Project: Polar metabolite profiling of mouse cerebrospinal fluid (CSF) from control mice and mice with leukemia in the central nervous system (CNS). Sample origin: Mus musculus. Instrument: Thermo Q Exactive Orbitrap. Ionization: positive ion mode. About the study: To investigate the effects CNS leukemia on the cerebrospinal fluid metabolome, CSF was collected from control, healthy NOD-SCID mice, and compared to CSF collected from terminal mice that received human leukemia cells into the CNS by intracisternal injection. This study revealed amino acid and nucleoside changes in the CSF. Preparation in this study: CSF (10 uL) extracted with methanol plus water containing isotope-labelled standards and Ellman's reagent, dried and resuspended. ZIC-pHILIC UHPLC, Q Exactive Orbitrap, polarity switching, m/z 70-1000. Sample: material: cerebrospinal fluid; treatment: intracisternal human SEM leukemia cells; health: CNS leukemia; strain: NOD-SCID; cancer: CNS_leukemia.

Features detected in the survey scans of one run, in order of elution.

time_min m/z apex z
1.67 357.213 1.9e6 2
1.67 484.787 1.5e6 2
1.67 379.208 1.1e6 2
1.67 323.527 9.7e5 3
1.67 263.683 8.8e5 2
1.67 463.782 8.7e5 2
1.67 425.773 7.8e5 2
1.67 628.193 7.4e5 1
1.67 263.934 6.2e5 -
1.67 554.174 6.1e5 1
1.67 702.211 6.0e5 1
1.67 776.229 5.4e5 1
1.67 223.487 5.0e5 3
1.67 371.100 4.9e5 -
1.67 850.248 4.1e5 1
1.67 463.129 3.8e5 -
1.67 419.773 3.6e5 -
1.67 332.871 3.6e5 -
1.67 389.253 3.6e5 3
1.67 392.768 3.1e5 -
1.67 659.443 3.0e5 -
1.67 924.267 2.6e5 1
1.70 489.356 1.6e6 1
1.70 322.193 1.2e6 2
1.70 533.382 8.7e5 -
1.70 391.760 6.6e5 -
1.70 801.500 3.1e5 -
1.70 223.063 2.7e5 -
1.70 549.379 2.6e5 -
1.70 548.345 2.5e5 -
1.70 592.370 2.4e5 -
1.70 426.763 2.3e5 -
1.70 577.409 2.3e5 -
1.72 119.085 1.3e6 -
1.72 364.341 9.9e5 1
1.72 512.415 7.2e5 -
1.72 532.350 4.2e5 -
1.72 445.330 4.0e5 -
1.72 412.766 3.9e5 -
1.72 610.182 3.4e5 -
1.72 571.391 3.2e5 -
1.72 593.404 2.8e5 -
1.72 664.461 2.7e5 -
1.72 874.534 2.6e5 -
1.72 297.081 2.3e5 -
1.75 399.249 2.2e6 -
1.75 362.758 9.6e5 2
1.75 340.260 8.4e5 -
1.75 416.244 7.4e5 -
1.75 430.242 7.1e5 -
1.75 452.393 6.2e5 -
1.75 472.339 4.7e5 -
1.75 74.097 4.7e5 -
1.75 444.308 3.6e5 -
1.75 576.409 3.2e5 -
1.75 696.450 3.1e5 -
1.77 564.242 1.7e6 1
1.77 599.389 1.6e6 1
1.77 468.388 1.2e6 1
1.77 408.367 1.2e6 -
1.77 668.420 1.2e6 1
1.77 712.446 1.1e6 1
1.77 654.404 1.1e6 -
1.77 742.456 9.8e5 1
1.77 393.258 8.1e5 -
1.77 624.393 7.8e5 1
1.77 312.229 7.8e5 -
1.77 786.482 6.6e5 -
1.77 785.306 6.5e5 -
1.77 336.310 6.5e5 -
1.77 393.312 6.3e5 -
1.77 514.296 6.0e5 -
1.77 526.359 5.8e5 2
1.77 580.368 5.5e5 -
1.77 98.984 5.2e5 -
1.77 796.568 5.1e5 -
1.77 488.322 5.0e5 -
1.77 699.404 4.9e5 -
1.77 505.410 4.7e5 -
1.77 556.440 4.5e5 -
1.77 762.483 4.4e5 -
1.77 844.523 4.4e5 -
1.77 532.383 4.4e5 -
1.77 482.404 4.1e5 -
1.77 643.379 4.0e5 -
1.77 434.274 3.8e5 -
1.77 656.419 3.8e5 -
1.77 620.434 3.5e5 -
1.77 638.409 3.5e5 -
1.80 630.404 2.1e6 -
1.80 768.536 1.9e6 1
1.80 498.099 1.6e6 -
1.80 465.342 1.6e6 -
1.80 474.232 1.4e6 -
1.80 866.039 1.3e6 1
1.80 474.248 1.2e6 -
1.80 485.268 1.2e6 -
1.80 698.430 1.1e6 1
1.80 756.471 9.8e5 1
1.80 343.198 9.3e5 2
1.80 354.284 9.2e5 -
1.80 437.311 8.8e5 -
1.80 530.071 8.6e5 -
1.80 244.185 8.5e5 -
1.80 610.377 8.4e5 -
1.80 406.999 8.0e5 -
1.80 718.457 8.0e5 1
1.80 536.211 7.2e5 -
1.80 800.498 7.0e5 -
1.80 409.280 6.7e5 -
1.80 494.937 6.2e5 -
1.80 424.362 6.1e5 -
1.80 336.724 6.0e5 -
1.80 675.433 5.9e5 -
1.80 438.971 5.2e5 -
1.80 378.968 5.2e5 -
1.80 304.175 5.1e5 -
1.80 211.109 5.1e5 -
1.80 563.245 4.2e5 -
1.80 140.010 3.6e5 -
1.80 730.450 3.4e5 -
1.80 469.326 3.1e5 -
1.80 783.517 3.0e5 -
1.83 462.966 2.4e6 1
1.83 478.964 2.3e6 -
1.83 275.112 1.2e6 -
1.83 327.007 6.3e5 -
1.83 193.138 5.8e5 -
1.83 434.311 5.2e5 -
1.83 478.300 4.2e5 -
1.83 398.240 3.1e5 -
1.85 473.264 1.1e6 1
1.85 458.233 1.1e6 -
1.85 392.253 9.5e5 -
1.85 308.279 8.1e5 -
1.85 329.004 6.2e5 -
1.85 431.205 6.2e5 -
1.85 425.010 5.8e5 -
1.85 291.252 5.3e5 -
1.85 397.200 5.2e5 -
1.85 504.318 4.9e5 -
1.85 302.170 4.5e5 -
1.85 518.274 3.5e5 -
1.88 690.425 2.7e6 1
1.88 105.033 2.6e6 -
1.88 772.466 2.1e6 1
1.88 410.274 2.0e6 -
1.88 319.226 1.9e6 -
1.88 281.137 1.9e6 -
1.88 378.264 1.8e6 -
1.88 382.294 1.6e6 -
1.88 758.451 1.5e6 -
1.88 674.430 1.3e6 -
1.88 384.294 1.3e6 -
1.88 816.493 1.2e6 1
1.88 299.161 1.2e6 -
1.88 572.363 1.2e6 -
1.88 616.388 1.2e6 -
1.88 448.232 1.1e6 -
1.88 305.210 1.1e6 -
1.88 135.080 9.8e5 -
1.88 344.242 9.6e5 -
1.88 159.065 9.0e5 -
1.88 290.170 9.0e5 -
1.88 437.192 8.7e5 -
1.88 340.247 8.7e5 -
1.88 441.206 8.6e5 -
1.88 396.273 8.6e5 -
1.88 446.216 8.5e5 -
1.88 254.174 8.2e5 -
1.88 330.263 7.8e5 -
1.88 631.407 7.6e5 -
1.88 354.263 7.5e5 -
1.88 376.233 7.0e5 -
1.88 386.253 6.9e5 -
1.88 860.518 6.8e5 -
1.88 291.194 6.7e5 -
1.88 295.189 6.6e5 -
1.88 321.241 6.5e5 -
1.88 297.184 6.4e5 -
1.88 271.169 6.4e5 -
1.88 778.477 6.2e5 -
1.88 299.200 6.2e5 -
1.88 337.104 5.9e5 -
1.88 372.237 5.9e5 -
1.88 343.187 5.9e5 -
1.88 356.278 5.8e5 -
1.88 287.200 5.7e5 -
1.88 412.268 5.6e5 -
1.88 442.336 5.6e5 -
1.88 429.190 5.5e5 -
1.88 376.175 5.1e5 -
1.88 390.263 5.0e5 -
1.88 289.215 4.9e5 -
1.88 655.407 4.7e5 -
1.88 337.236 4.7e5 -
1.88 366.299 3.9e5 -
1.91 684.414 3.0e6 1
1.91 476.263 2.8e6 1
1.91 714.425 2.2e6 1
1.91 640.388 2.0e6 1
1.91 528.337 1.7e6 -
1.91 228.232 1.5e6 -
1.91 368.279 1.4e6 -
1.91 249.205 1.4e6 -
1.91 734.452 1.4e6 -
1.91 335.220 1.2e6 -
1.91 191.164 1.2e6 -
1.91 311.221 1.1e6 -
1.91 366.247 1.1e6 -
1.91 396.258 1.1e6 -
1.91 358.258 9.7e5 -
1.91 351.216 9.6e5 -
1.91 384.274 9.3e5 -
1.91 434.083 8.6e5 -
1.91 571.958 8.6e5 -
1.91 244.226 8.4e5 -
1.91 370.258 8.4e5 -
1.91 716.433 8.3e5 -
1.91 308.104 8.2e5 -
1.91 380.278 8.2e5 -
1.91 315.194 8.1e5 -
1.91 395.035 7.9e5 -
1.91 452.284 7.7e5 -
1.91 358.294 7.7e5 -
1.91 209.153 7.7e5 -
1.91 606.368 7.6e5 -
1.91 430.279 7.5e5 -
1.91 414.284 7.5e5 -
1.91 388.268 7.4e5 -
1.91 199.132 7.3e5 -
1.91 379.247 7.3e5 -
1.91 284.221 6.9e5 -
1.91 307.226 6.6e5 -
1.91 270.242 6.6e5 -
1.91 303.194 6.6e5 -
1.91 342.263 6.2e5 -
1.91 279.180 6.1e5 -
1.91 332.206 6.1e5 -
1.91 398.253 6.1e5 -
1.91 314.195 5.9e5 -
1.91 398.289 5.9e5 -
1.91 372.273 5.9e5 -
1.91 368.242 5.8e5 -
1.91 285.184 5.6e5 -
1.91 760.459 5.5e5 -
1.91 328.211 5.5e5 -
1.91 301.179 5.5e5 -
1.91 444.331 5.3e5 -
1.91 348.201 5.3e5 -
1.91 350.232 5.2e5 -
1.91 249.184 4.6e5 -
1.93 192.138 2.3e6 -
1.93 317.242 2.0e6 -
1.93 596.363 1.7e6 -
1.93 440.284 1.3e6 -
1.93 330.227 1.3e6 -
1.93 213.098 1.2e6 -
1.93 549.977 1.0e6 -
1.93 650.394 1.0e6 -
1.93 302.195 9.8e5 -
1.93 269.138 9.6e5 -
1.93 273.253 9.3e5 -
1.93 432.294 8.1e5 -
1.93 333.205 7.5e5 -
1.93 293.210 7.1e5 -
1.93 496.308 6.5e5 -
1.93 416.264 6.3e5 -
1.93 352.232 6.1e5 -
1.93 402.248 5.8e5 -
1.93 322.221 5.7e5 -
1.93 384.237 5.6e5 -
1.93 300.179 5.4e5 -
1.93 360.237 5.0e5 -
1.93 475.251 4.4e5 -
1.96 361.094 3.0e6 -
1.96 398.099 2.9e6 -
1.96 309.226 2.3e6 -
1.96 670.399 2.3e6 -
1.96 274.110 1.8e6 -
1.96 267.159 1.8e6 -
1.96 158.154 1.4e6 -
1.96 632.384 1.3e6 -
1.96 113.060 1.3e6 -
1.96 672.408 1.1e6 2
1.96 628.381 1.1e6 -
1.96 202.118 9.5e5 -
1.96 744.436 9.5e5 -
1.96 416.300 8.0e5 -
1.96 332.242 7.3e5 -
1.96 516.337 7.1e5 -
1.96 346.258 6.4e5 -
1.96 552.337 6.3e5 -
1.96 346.222 6.0e5 -
1.96 279.194 5.9e5 -
1.96 803.481 5.6e5 -
1.99 546.268 2.5e6 -
1.99 588.358 2.1e6 -
1.99 378.987 2.0e6 -
1.99 300.216 2.0e6 -
1.99 484.310 1.9e6 -
1.99 626.372 1.9e6 -
1.99 251.164 1.5e6 -
1.99 700.409 1.2e6 -
1.99 656.383 1.2e6 -
1.99 729.444 1.2e6 -
1.99 692.405 1.2e6 -
1.99 234.133 1.1e6 -
1.99 740.462 1.1e6 -
2.01 544.252 2.8e6 -
2.01 115.054 2.6e6 -
2.01 456.279 2.1e6 -
2.01 696.436 1.7e6 -
2.01 242.175 1.4e6 -
2.01 604.352 1.3e6 -
2.01 154.023 1.2e6 -
2.01 560.327 1.1e6 -
2.01 379.123 1.0e6 -
2.01 387.198 9.7e5 -
2.01 211.133 9.5e5 -
2.01 438.267 9.4e5 -
2.01 215.127 7.3e5 -
2.04 238.122 2.9e6 -
2.04 500.305 2.3e6 -
2.04 382.242 2.1e6 -
2.04 289.211 2.0e6 -
2.04 239.113 1.5e6 -
2.04 298.101 1.3e6 -
2.06 128.015 2.9e6 -
2.06 360.201 2.4e6 -
2.06 239.997 2.0e6 -
2.06 252.078 1.9e6 -
2.06 128.062 1.9e6 -
2.06 412.253 1.7e6 -
2.06 516.300 1.2e6 -
2.06 328.111 8.6e5 -
2.09 416.284 1.8e6 -
2.09 415.252 1.6e6 -
2.09 460.310 1.3e6 -
2.12 371.226 2.6e6 -
2.12 244.190 2.5e6 -
2.12 116.062 2.1e6 -
2.12 240.197 1.8e6 -
2.14 267.115 3.0e6 -
2.14 238.076 2.7e6 -
2.14 326.114 2.5e6 -
2.14 170.117 2.4e6 -
2.14 135.101 2.2e6 -
2.14 289.109 2.1e6 -
2.14 141.010 1.9e6 -
2.14 167.007 1.8e6 -
2.14 240.231 1.8e6 -
2.14 393.209 1.5e6 -
2.14 221.169 1.4e6 -
2.14 251.111 1.4e6 -
2.14 213.098 1.1e6 -
2.14 301.284 8.4e5 -
2.14 143.085 8.3e5 -
2.14 137.015 6.7e5 -
2.17 165.028 3.0e6 -
2.17 699.224 2.6e6 -
2.17 305.104 2.4e6 -
2.17 599.334 2.1e6 -
2.17 128.062 2.1e6 -
2.17 573.192 2.0e6 -
2.17 638.286 2.0e6 -
2.17 224.172 1.8e6 -
2.17 236.093 1.8e6 -
2.17 204.138 1.7e6 -
2.17 169.072 1.5e6 -
2.17 305.156 1.5e6 -
2.17 231.108 1.3e6 -
2.17 486.210 1.3e6 -
2.17 154.077 1.0e6 -
2.17 138.010 9.6e5 -
2.17 91.697 7.8e5 -
2.20 165.046 3.0e6 -
2.20 402.211 2.7e6 -
2.20 572.258 2.2e6 -
2.20 153.070 1.3e6 -
2.20 402.232 1.1e6 -
2.22 151.086 2.3e6 -
2.22 182.062 2.1e6 -
2.22 129.070 1.5e6 -
2.22 227.078 1.4e6 -
2.22 168.081 9.6e5 -
2.25 226.069 2.0e6 -
2.25 248.083 1.9e6 -
2.25 192.159 1.9e6 -
2.25 224.068 1.8e6 -
2.25 464.990 1.4e6 -
2.25 470.067 1.1e6 -
2.25 460.267 1.1e6 -
2.25 170.096 8.5e5 -
2.28 312.099 2.2e6 -
2.28 181.079 2.0e6 -
2.28 339.109 1.9e6 -
2.28 372.098 1.6e6 -
2.28 352.141 1.5e6 -
2.28 179.026 1.3e6 -
